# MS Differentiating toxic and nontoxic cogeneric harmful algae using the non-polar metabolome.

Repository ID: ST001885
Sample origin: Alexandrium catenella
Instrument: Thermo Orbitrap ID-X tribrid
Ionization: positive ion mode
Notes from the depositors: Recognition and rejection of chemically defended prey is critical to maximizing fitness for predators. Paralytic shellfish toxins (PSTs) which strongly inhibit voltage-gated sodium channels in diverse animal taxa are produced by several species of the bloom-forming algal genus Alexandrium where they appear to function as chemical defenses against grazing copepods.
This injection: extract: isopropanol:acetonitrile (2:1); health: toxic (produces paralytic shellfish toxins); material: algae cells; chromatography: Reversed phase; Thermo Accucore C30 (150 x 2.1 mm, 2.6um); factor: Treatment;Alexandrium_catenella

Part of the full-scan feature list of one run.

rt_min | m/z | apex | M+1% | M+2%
7.99 | 932.770 | 1.1e6 | - | -
7.99 | 1098.848 | 1.1e6 | - | -
7.99 | 976.833 | 8.4e5 | 96 | -
7.99 | 958.786 | 7.9e5 | 67 | -
8.00 | 391.284 | 4.0e6 | 29 | -
8.00 | 478.389 | 3.8e6 | 34 | -
8.00 | 1040.864 | 2.7e6 | 85 | 34
8.00 | 975.741 | 1.5e6 | 78 | -
8.01 | 998.818 | 8.0e5 | - | -
8.01 | 1162.901 | 6.3e5 | - | -
8.02 | 492.405 | 1.7e6 | - | -
8.02 | 1186.901 | 1.5e6 | 96 | -
8.02 | 981.831 | 6.8e5 | - | -
8.02 | 458.420 | 4.9e5 | - | -
8.02 | 891.684 | 4.2e5 | - | -
8.03 | 924.801 | 4.1e6 | 62 | -
8.03 | 1801.511 | 1.3e6 | 44 | -
8.03 | 1189.920 | 1.2e6 | - | -
8.03 | 1754.445 | 1.2e6 | 119 | 104
8.03 | 279.159 | 6.2e5 | - | -
8.03 | 1702.414 | 5.9e5 | 112 | -
8.03 | 859.758 | 4.9e5 | - | -
8.04 | 934.786 | 4.9e6 | 74 | 18
8.04 | 928.833 | 4.6e6 | 63 | 21
8.04 | 1749.489 | 4.4e6 | 113 | 65
8.04 | 1725.482 | 3.1e6 | 48 | -
8.04 | 832.739 | 2.5e6 | 64 | 15
8.04 | 1776.508 | 2.4e6 | 63 | 29
8.04 | 849.695 | 2.0e6 | 80 | 20
8.04 | 900.783 | 1.2e6 | - | -
8.04 | 1780.456 | 7.8e5 | 111 | -
8.04 | 949.826 | 6.5e5 | - | -
8.05 | 882.755 | 3.4e6 | 79 | 16
8.05 | 1728.430 | 1.2e6 | 113 | 80
8.05 | 1586.481 | 8.5e5 | - | -
8.05 | 1051.843 | 5.4e5 | - | -
8.06 | 974.838 | 1.8e6 | 64 | 21
8.06 | 1653.403 | 1.6e6 | - | -
8.06 | 1587.482 | 1.4e6 | 113 | 80
8.06 | 1270.974 | 9.1e5 | - | -
8.06 | 1205.851 | 7.6e5 | 115 | -
8.06 | 1502.130 | 4.6e5 | - | -
8.07 | 1150.880 | 4.9e6 | 95 | 34
8.07 | 1621.429 | 3.3e6 | 104 | -
8.07 | 968.770 | 2.0e6 | - | -
8.07 | 806.723 | 2.0e6 | 64 | 19
8.07 | 852.765 | 1.3e6 | 58 | -
8.07 | 1271.978 | 1.3e6 | - | -
8.07 | 1188.915 | 1.1e6 | - | -
8.07 | 1652.399 | 9.4e5 | - | -
8.07 | 948.822 | 8.5e5 | - | -
8.07 | 1284.990 | 7.1e5 | 103 | -
8.07 | 1977.583 | 6.1e5 | - | -
8.08 | 1697.460 | 3.1e6 | 125 | -
8.08 | 956.807 | 2.4e6 | 49 | -
8.08 | 1671.444 | 1.4e6 | 119 | -
8.08 | 1626.385 | 9.3e5 | 74 | -
8.08 | 1595.413 | 7.9e5 | 124 | -
8.08 | 848.771 | 7.7e5 | - | -
8.08 | 1087.873 | 7.4e5 | - | -
8.09 | 851.789 | 2.7e6 | - | -
8.09 | 836.770 | 1.7e6 | - | -
8.09 | 1067.883 | 8.9e5 | - | -
8.09 | 815.653 | 6.6e5 | - | -
8.09 | 495.441 | 4.2e6 | 41 | -
8.09 | 1978.589 | 9.3e5 | 77 | -
8.09 | 808.739 | 7.6e5 | - | -
8.09 | 801.131 | 4.5e5 | - | -
8.10 | 1550.353 | 3.0e6 | 90 | 66
8.10 | 1519.382 | 2.9e6 | 78 | 48
8.10 | 835.750 | 1.8e6 | 72 | -
8.10 | 1602.383 | 1.5e6 | 67 | 64
8.10 | 1686.464 | 6.1e5 | - | -
8.10 | 788.391 | 5.4e5 | - | -
8.10 | 825.763 | 4.4e5 | - | -
8.11 | 852.802 | 4.6e6 | 69 | 22
8.11 | 850.786 | 3.7e6 | - | -
8.11 | 773.663 | 1.8e6 | 62 | -
8.11 | 1185.000 | 1.0e6 | - | -
8.11 | 837.774 | 9.8e5 | - | -
8.11 | 876.799 | 6.3e5 | - | -
8.12 | 523.472 | 1.3e6 | - | -
8.12 | 824.770 | 9.1e5 | - | -
8.13 | 1482.272 | 2.7e6 | 114 | 80
8.13 | 1628.400 | 1.3e6 | 68 | 49
8.13 | 1475.069 | 1.1e6 | 96 | 49
8.13 | 1678.415 | 1.1e6 | 99 | 98
8.14 | 1451.301 | 4.3e6 | 124 | 45
8.14 | 944.770 | 1.9e6 | 62 | -
8.14 | 925.805 | 1.7e6 | - | -
8.14 | 902.817 | 1.3e6 | 61 | -
8.14 | 1456.257 | 8.5e5 | - | -
8.14 | 855.763 | 5.4e5 | - | -
8.15 | 901.726 | 2.8e6 | - | -
8.15 | 1775.504 | 1.6e6 | 141 | -
8.15 | 952.833 | 8.2e5 | 82 | -
8.15 | 1852.542 | 6.6e5 | - | -
8.16 | 1699.474 | 3.8e6 | 106 | -
8.16 | 1650.462 | 3.6e6 | 54 | 33
8.16 | 1725.490 | 3.1e6 | - | -
